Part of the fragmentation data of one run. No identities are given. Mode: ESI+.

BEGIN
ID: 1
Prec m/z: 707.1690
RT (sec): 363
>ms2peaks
707.1683 / 100
371.1020 / 8
357.0664 / 5
299.0657 / 4
374.1057 / 4
355.0709 / 4
448.1287 / 4
619.5031 / 3
150.0465 / 3
282.0481 / 3
END

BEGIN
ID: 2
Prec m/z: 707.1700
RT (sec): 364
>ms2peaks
707.1721 / 100
373.1024 / 14
357.0682 / 9
372.0977 / 8
374.1024 / 7
371.1121 / 7
356.0703 / 6
286.0841 / 6
590.6750 / 6
225.0765 / 5
END

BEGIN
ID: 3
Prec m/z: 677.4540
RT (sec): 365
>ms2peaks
641.4785 / 100
361.2320 / 63
642.4662 / 51
362.2383 / 25
675.4265 / 14
560.5456 / 14
641.4165 / 14
519.2985 / 13
644.4349 / 13
677.4637 / 11
END

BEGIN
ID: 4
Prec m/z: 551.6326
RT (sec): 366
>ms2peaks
551.6306 / 100
295.2824 / 24
549.3844 / 23
82.0738 / 22
541.0618 / 22
229.9796 / 21
533.4405 / 19
275.2021 / 18
487.3352 / 16
356.9654 / 16
END

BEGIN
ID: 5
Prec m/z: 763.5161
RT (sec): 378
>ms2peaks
101.0701 / 100
286.9214 / 13
102.0712 / 12
135.9708 / 12
557.1780 / 11
743.0262 / 11
608.3944 / 11
506.0676 / 10
225.8871 / 10
394.3166 / 10
END

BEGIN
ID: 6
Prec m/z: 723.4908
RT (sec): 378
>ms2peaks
685.4371 / 100
686.4407 / 42
663.4547 / 15
608.4019 / 8
664.4606 / 8
607.3940 / 8
495.2678 / 7
665.4672 / 5
551.3257 / 5
687.4409 / 5
END

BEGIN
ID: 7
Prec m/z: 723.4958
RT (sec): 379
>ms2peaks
685.4342 / 100
686.4386 / 38
663.4535 / 18
687.4467 / 7
607.3966 / 6
551.3233 / 6
608.3933 / 4
664.4523 / 4
685.3648 / 4
496.2692 / 3
END

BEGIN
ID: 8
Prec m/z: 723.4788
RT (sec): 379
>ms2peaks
685.4365 / 100
686.4364 / 39
663.4587 / 14
664.4569 / 8
607.3917 / 6
495.2713 / 5
687.4487 / 4
551.3284 / 3
608.4010 / 2
552.3443 / 2
END

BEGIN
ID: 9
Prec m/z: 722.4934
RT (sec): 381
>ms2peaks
685.4337 / 100
686.4395 / 34
663.4513 / 22
551.3309 / 15
664.4503 / 8
607.3770 / 7
495.2691 / 5
665.4749 / 5
608.3916 / 4
552.3145 / 4
END

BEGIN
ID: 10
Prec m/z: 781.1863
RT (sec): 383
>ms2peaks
781.1888 / 100
373.1086 / 9
430.0874 / 9
355.0724 / 7
361.0244 / 7
356.0737 / 6
268.9954 / 6
218.0739 / 5
357.0658 / 5
299.0590 / 5
END

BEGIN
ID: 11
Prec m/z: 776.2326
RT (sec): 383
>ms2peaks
371.1037 / 100
372.1053 / 87
445.1224 / 74
355.0601 / 67
429.0857 / 45
446.1192 / 37
282.0459 / 32
267.0015 / 31
123.0439 / 31
356.0692 / 27
END

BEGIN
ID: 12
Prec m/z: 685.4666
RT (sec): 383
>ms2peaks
400.7422 / 100
507.5211 / 84
614.5350 / 75
504.6767 / 73
520.1420 / 71
503.2052 / 68
608.5255 / 68
368.7734 / 66
557.0150 / 66
157.0047 / 64
END

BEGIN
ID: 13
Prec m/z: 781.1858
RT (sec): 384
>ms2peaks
781.1887 / 100
372.0959 / 10
371.1043 / 6
356.0795 / 5
373.1022 / 5
355.0743 / 5
446.1145 / 4
282.0571 / 4
374.0984 / 4
445.1163 / 4
END

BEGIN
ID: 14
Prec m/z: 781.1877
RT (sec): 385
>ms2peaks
781.1861 / 100
373.1004 / 10
357.0706 / 7
371.1012 / 6
446.1174 / 6
223.0578 / 6
447.1111 / 6
372.0978 / 5
355.0746 / 4
282.0471 / 3
END

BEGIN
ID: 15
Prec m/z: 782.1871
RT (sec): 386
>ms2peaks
782.1874 / 100
663.4434 / 12
223.0567 / 10
358.0896 / 9
374.1086 / 9
559.5123 / 8
225.0578 / 8
412.7832 / 7
355.0726 / 7
364.0900 / 7
END

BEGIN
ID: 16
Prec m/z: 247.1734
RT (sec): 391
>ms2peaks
124.0864 / 100
206.1384 / 20
125.0926 / 19
148.0897 / 9
213.0183 / 8
90.9754 / 8
107.0611 / 8
237.8889 / 8
176.9941 / 7
190.1211 / 5
END

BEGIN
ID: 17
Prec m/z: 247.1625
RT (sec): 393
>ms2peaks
124.0865 / 100
80.9463 / 16
125.0882 / 11
163.9611 / 6
206.1464 / 5
107.9654 / 5
119.9767 / 4
182.9688 / 4
194.1295 / 4
235.8943 / 4
END

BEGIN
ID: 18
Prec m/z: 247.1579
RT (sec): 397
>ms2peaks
124.0861 / 100
206.1407 / 11
148.0829 / 11
125.0930 / 8
191.0231 / 6
80.9458 / 5
222.8715 / 5
END

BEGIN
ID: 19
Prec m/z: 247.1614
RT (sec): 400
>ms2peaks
124.0863 / 100
125.0893 / 34
80.9475 / 18
148.0908 / 9
159.9867 / 8
230.1357 / 7
123.9819 / 7
107.0635 / 6
235.9004 / 6
163.1414 / 4
END

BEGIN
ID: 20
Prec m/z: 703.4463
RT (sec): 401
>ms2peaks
455.9972 / 100
465.1135 / 94
409.7800 / 88
448.9391 / 86
241.9648 / 76
355.1132 / 76
107.9688 / 75
359.1757 / 73
340.8752 / 71
373.2499 / 69
END

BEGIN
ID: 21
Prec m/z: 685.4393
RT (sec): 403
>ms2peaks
685.4351 / 100
356.0708 / 7
371.1081 / 7
510.7663 / 7
252.9155 / 6
553.9080 / 6
569.4088 / 6
123.0392 / 6
286.0935 / 6
683.3752 / 6
END

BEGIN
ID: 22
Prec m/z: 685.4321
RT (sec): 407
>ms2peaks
685.4355 / 100
651.1975 / 13
342.7730 / 9
351.7512 / 8
361.0131 / 8
399.0775 / 8
651.2458 / 8
427.9359 / 7
481.8167 / 7
542.9619 / 7
END

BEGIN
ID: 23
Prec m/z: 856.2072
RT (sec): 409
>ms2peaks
856.2109 / 100
373.0984 / 13
355.0668 / 12
240.0912 / 7
281.0513 / 7
809.9661 / 7
522.1396 / 7
660.8372 / 6
274.8756 / 6
298.0758 / 6
END

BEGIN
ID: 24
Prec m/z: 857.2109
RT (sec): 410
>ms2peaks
855.2043 / 100
857.2013 / 79
854.4109 / 13
771.1170 / 13
446.1308 / 12
377.8543 / 11
345.7424 / 11
467.9347 / 10
80.9463 / 10
469.8397 / 10
END

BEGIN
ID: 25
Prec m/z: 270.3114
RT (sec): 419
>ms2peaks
198.9978 / 100
191.9648 / 90
83.0850 / 84
185.9828 / 71
121.1016 / 67
135.0010 / 59
226.8950 / 53
END

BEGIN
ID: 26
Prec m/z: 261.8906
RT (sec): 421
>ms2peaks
80.9464 / 100
238.8802 / 78
147.0080 / 56
260.1760 / 56
118.9726 / 50
221.1593 / 49
187.1468 / 47
204.1421 / 47
206.1187 / 43
164.0712 / 41
END

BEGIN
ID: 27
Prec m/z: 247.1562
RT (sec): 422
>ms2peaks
124.0856 / 100
80.9475 / 54
163.1091 / 8
206.1384 / 8
193.8719 / 7
202.0268 / 7
245.1518 / 7
125.9897 / 7
165.1142 / 7
125.0891 / 6
END

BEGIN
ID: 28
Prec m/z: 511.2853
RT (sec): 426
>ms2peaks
142.9377 / 100
509.5117 / 44
511.2824 / 42
254.2495 / 27
299.3051 / 23
218.9232 / 23
282.2870 / 18
224.0306 / 14
336.8117 / 14
442.8684 / 14
END

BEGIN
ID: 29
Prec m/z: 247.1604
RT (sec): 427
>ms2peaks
124.0848 / 100
165.1115 / 12
125.0880 / 10
232.8781 / 8
212.8805 / 7
83.0608 / 6
207.1443 / 6
80.9441 / 5
131.9332 / 5
90.9741 / 4
END

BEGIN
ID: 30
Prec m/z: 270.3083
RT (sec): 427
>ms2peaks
90.9808 / 100
268.7110 / 61
191.0625 / 55
211.0900 / 45
END

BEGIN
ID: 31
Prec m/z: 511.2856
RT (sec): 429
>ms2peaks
142.9390 / 100
509.5094 / 14
511.2814 / 14
254.2542 / 14
283.2730 / 12
253.2626 / 10
299.2994 / 10
216.9182 / 9
203.9756 / 8
140.0650 / 8
END

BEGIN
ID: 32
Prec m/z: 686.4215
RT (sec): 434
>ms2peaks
569.3604 / 100
156.0492 / 95
547.2252 / 95
140.9055 / 93
353.9611 / 93
80.9451 / 90
520.7744 / 90
317.2507 / 88
638.0201 / 88
220.8858 / 80
END

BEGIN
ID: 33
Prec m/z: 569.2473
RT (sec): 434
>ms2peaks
164.9194 / 100
238.8545 / 12
403.9891 / 12
504.9884 / 10
107.9644 / 10
233.9083 / 10
80.9469 / 9
243.0880 / 9
370.0533 / 9
149.1086 / 9
END

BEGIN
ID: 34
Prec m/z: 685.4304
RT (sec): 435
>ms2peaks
685.4357 / 100
683.4362 / 22
272.9716 / 20
280.8392 / 13
107.9655 / 11
450.7519 / 11
283.8310 / 11
514.8687 / 10
646.6013 / 10
326.8772 / 10
END

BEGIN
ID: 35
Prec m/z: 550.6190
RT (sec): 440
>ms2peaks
550.6271 / 100
142.9367 / 18
80.9454 / 18
370.7991 / 6
414.8374 / 6
424.6754 / 6
226.9535 / 6
296.3369 / 6
297.3312 / 5
324.8903 / 5
END

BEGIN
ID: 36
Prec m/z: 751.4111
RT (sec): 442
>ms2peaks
709.3793 / 100
711.3816 / 46
710.3944 / 29
331.1534 / 19
480.8326 / 17
693.3530 / 15
245.0682 / 14
164.0283 / 14
709.3212 / 14
514.7578 / 13
END

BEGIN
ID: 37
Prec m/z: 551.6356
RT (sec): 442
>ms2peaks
551.6387 / 100
299.3513 / 64
142.9382 / 47
361.0465 / 35
335.9039 / 32
266.9408 / 29
254.8184 / 28
90.9768 / 26
465.9081 / 25
302.9506 / 24
END

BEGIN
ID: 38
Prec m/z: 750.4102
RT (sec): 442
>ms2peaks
709.3768 / 100
710.3760 / 45
711.3787 / 39
712.3864 / 23
695.3604 / 18
715.2421 / 14
693.3701 / 14
693.3384 / 13
212.9062 / 12
704.7776 / 12
END

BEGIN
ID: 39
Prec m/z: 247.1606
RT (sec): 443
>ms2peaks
124.0869 / 100
247.1622 / 12
148.0865 / 11
165.1124 / 9
189.1144 / 8
83.0592 / 6
125.0911 / 5
206.1384 / 4
164.9580 / 4
233.0855 / 4
END

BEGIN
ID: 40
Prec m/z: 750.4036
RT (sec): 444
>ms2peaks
709.3817 / 100
710.3842 / 52
711.3868 / 51
694.3479 / 25
712.3820 / 25
709.3265 / 20
82.9422 / 19
191.1403 / 17
362.0280 / 14
579.7700 / 14
END

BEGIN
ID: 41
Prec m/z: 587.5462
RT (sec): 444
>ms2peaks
587.5542 / 100
585.4505 / 20
226.9515 / 15
410.8172 / 13
80.9491 / 11
352.9006 / 11
385.9572 / 9
123.0353 / 9
452.8500 / 8
496.9376 / 8
END

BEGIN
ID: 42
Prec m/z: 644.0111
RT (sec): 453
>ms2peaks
644.0068 / 100
206.8962 / 16
267.2783 / 13
165.0708 / 13
406.8291 / 12
629.6824 / 12
451.6902 / 11
524.7591 / 11
553.6559 / 11
380.8864 / 10
END

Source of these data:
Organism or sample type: Homo sapiens
Instrument: maXis
Project: DrugMetabolism
